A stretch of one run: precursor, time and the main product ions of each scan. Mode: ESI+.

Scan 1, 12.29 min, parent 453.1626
453.1657 100 | 451.2256 8 | 428.2550 7 | 413.0170 7 | 309.1575 8 | 306.1169 9 | 298.0223 9 | 261.0928 8 | 218.9645 7 | 121.1010 9

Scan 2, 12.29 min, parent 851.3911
439.2029 10 | 438.1969 29 | 437.1931 100

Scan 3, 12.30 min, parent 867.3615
455.1684 17 | 454.1703 33 | 453.1664 100

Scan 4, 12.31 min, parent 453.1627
453.1644 100 | 450.7444 8 | 438.0231 9 | 421.0818 7 | 381.4663 8 | 340.1360 24 | 233.0688 9 | 201.8817 8 | 167.1126 9 | 151.9379 8

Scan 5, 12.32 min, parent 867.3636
455.1650 16 | 454.1699 29 | 453.1669 100

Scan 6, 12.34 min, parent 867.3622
455.1687 19 | 454.1726 31 | 453.1649 100 | 437.1880 5

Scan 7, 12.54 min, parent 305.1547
305.1549 100 | 263.8985 6 | 253.8720 5 | 245.0886 5 | 239.1639 12 | 235.2371 8 | 159.9681 8 | 149.9546 6 | 143.8826 6 | 137.8542 7

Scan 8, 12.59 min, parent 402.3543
402.3560 100 | 399.3047 5 | 345.1629 6 | 291.2069 5 | 284.2646 25 | 283.2613 86 | 242.2550 5 | 196.8231 5 | 154.9332 5 | 83.0999 5

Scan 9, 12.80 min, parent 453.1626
453.1681 100 | 396.0129 9 | 385.8403 5 | 363.8125 6 | 340.1295 5 | 307.2115 5 | 277.0633 6 | 271.2795 6 | 239.1545 5 | 225.8869 6

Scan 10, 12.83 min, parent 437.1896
437.1930 100 | 421.3512 2 | 421.3056 2 | 411.3397 2 | 302.1838 2 | 265.0959 3 | 259.0736 2 | 210.0620 2 | 162.9090 2 | 125.1016 2

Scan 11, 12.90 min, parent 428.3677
428.3696 100 | 407.3408 7 | 382.8272 7 | 370.2483 7 | 310.2812 8 | 309.2761 42 | 257.1836 7 | 215.0238 9 | 142.8480 7 | 135.0755 6

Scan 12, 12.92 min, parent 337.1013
337.1029 100 | 321.1880 6 | 317.1698 6 | 316.7198 6 | 313.3672 6 | 277.1751 6 | 276.8936 7 | 239.1592 15 | 206.1453 6 | 148.1051 8

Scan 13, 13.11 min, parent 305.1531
305.1568 100 | 303.1367 6 | 281.9239 6 | 276.1201 6 | 248.8297 8 | 227.8898 7 | 207.1389 7 | 185.1130 7 | 175.1209 6 | 106.0819 8

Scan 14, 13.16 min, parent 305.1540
305.1560 100 | 303.1390 29 | 289.0471 7 | 284.1546 7 | 282.1417 7 | 255.7336 11 | 247.2337 8 | 245.8836 7 | 207.2388 10 | 197.7876 6

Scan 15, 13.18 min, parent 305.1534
305.1564 100 | 303.2023 5 | 303.1365 26 | 280.8530 5 | 263.8953 6 | 245.0824 5 | 240.9217 5 | 218.1584 5 | 129.9709 6 | 90.9749 5

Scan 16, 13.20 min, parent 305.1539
305.1561 100 | 303.1400 36 | 286.8857 7 | 280.8595 9 | 262.8357 6 | 241.1503 10 | 222.1778 6 | 189.0903 7 | 147.1236 7 | 137.1703 8

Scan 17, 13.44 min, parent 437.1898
437.1952 100 | 435.1663 5 | 421.3708 5 | 372.8930 5 | 366.1172 5 | 303.1438 5 | 282.9788 6 | 233.9967 5 | 180.1024 5 | 129.9961 5

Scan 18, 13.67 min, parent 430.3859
430.3896 100 | 387.0181 5 | 369.4491 6 | 313.2991 6 | 312.2956 28 | 311.2938 64 | 284.1281 6 | 226.9557 5 | 206.1374 6 | 158.9729 5

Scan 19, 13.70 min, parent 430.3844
430.3870 100 | 414.0008 4 | 312.2972 18 | 311.2939 73 | 289.9618 3 | 281.0698 4 | 272.1981 3 | 226.9592 10 | 191.1845 4 | 158.9602 4

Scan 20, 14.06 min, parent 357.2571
357.2590 100 | 328.0742 8 | 316.1436 7 | 315.1608 9 | 270.1202 9 | 226.9471 7 | 226.7942 8

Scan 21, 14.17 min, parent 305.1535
305.1569 100 | 265.9072 4 | 247.0995 4 | 245.8964 4 | 235.8819 5 | 178.1284 5 | 161.0904 5 | 157.8256 4 | 118.0454 4 | 72.8942 4

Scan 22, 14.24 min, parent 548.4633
548.4659 100 | 479.7931 5 | 272.2880 8 | 271.2789 16 | 270.2775 57 | 250.7800 5 | 219.1738 46 | 215.8802 6 | 157.1037 5 | 155.0374 5

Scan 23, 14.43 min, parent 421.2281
421.2309 100 | 419.1818 20 | 371.4131 5 | 321.1409 6 | 283.2020 5 | 273.2524 5 | 247.0737 5 | 207.9553 4 | 146.9804 5 | 138.1835 6

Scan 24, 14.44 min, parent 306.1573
306.1595 100 | 282.9140 25 | 279.9523 25 | 278.1834 24 | 263.9010 27 | 252.1680 28 | 228.8845 25 | 226.1525 21 | 149.0221 20 | 141.0220 22

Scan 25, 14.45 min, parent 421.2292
421.2316 100 | 419.1808 22 | 396.2619 5 | 376.0889 5 | 371.6593 8 | 332.3525 6 | 321.1813 6 | 321.1432 6 | 133.1371 5 | 117.0913 6

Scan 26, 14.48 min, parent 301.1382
301.1395 100 | 299.2062 4 | 299.1607 29 | 286.7002 4 | 241.1656 4 | 184.9043 5 | 165.9770 5 | 132.9971 4 | 90.9141 5 | 61.9076 6

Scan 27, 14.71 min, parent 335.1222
335.1240 100 | 333.1951 6 | 295.7349 6 | 283.8864 6 | 239.1638 5 | 179.9232 7 | 177.1705 7 | 173.8429 6 | 134.9924 6 | 104.8716 7

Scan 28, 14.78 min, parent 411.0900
411.0918 100 | 409.4048 3 | 404.9707 3 | 394.2442 3 | 351.1645 3 | 339.2168 3 | 328.0272 3 | 311.3628 3 | 286.8890 3 | 238.9454 3

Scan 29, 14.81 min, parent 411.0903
411.0942 100 | 409.2224 1 | 408.7336 1 | 386.4708 1 | 369.1783 1 | 345.1935 1 | 339.0454 1 | 308.8086 1 | 275.1622 1 | 234.8502 1

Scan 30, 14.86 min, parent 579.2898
577.4601 10 | 352.2810 7 | 352.2450 10 | 303.1444 15 | 302.1459 19 | 301.1395 100 | 246.0838 9 | 245.0756 14 | 239.8665 6 | 103.0756 8

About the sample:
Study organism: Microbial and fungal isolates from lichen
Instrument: maXis
Preparation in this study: Agar plugs extracted with 4:1 ethyl acetate-methanol plus 0.1% TFA, sonicated, dried, resuspended in acetonitrile; UHPLC Kinetex C18 with water/acetonitrile formic acid gradient, maXis Q-TOF, ESI positive, data-dependent MS/MS.
Material: agar culture extract
Data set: Lichen isolates
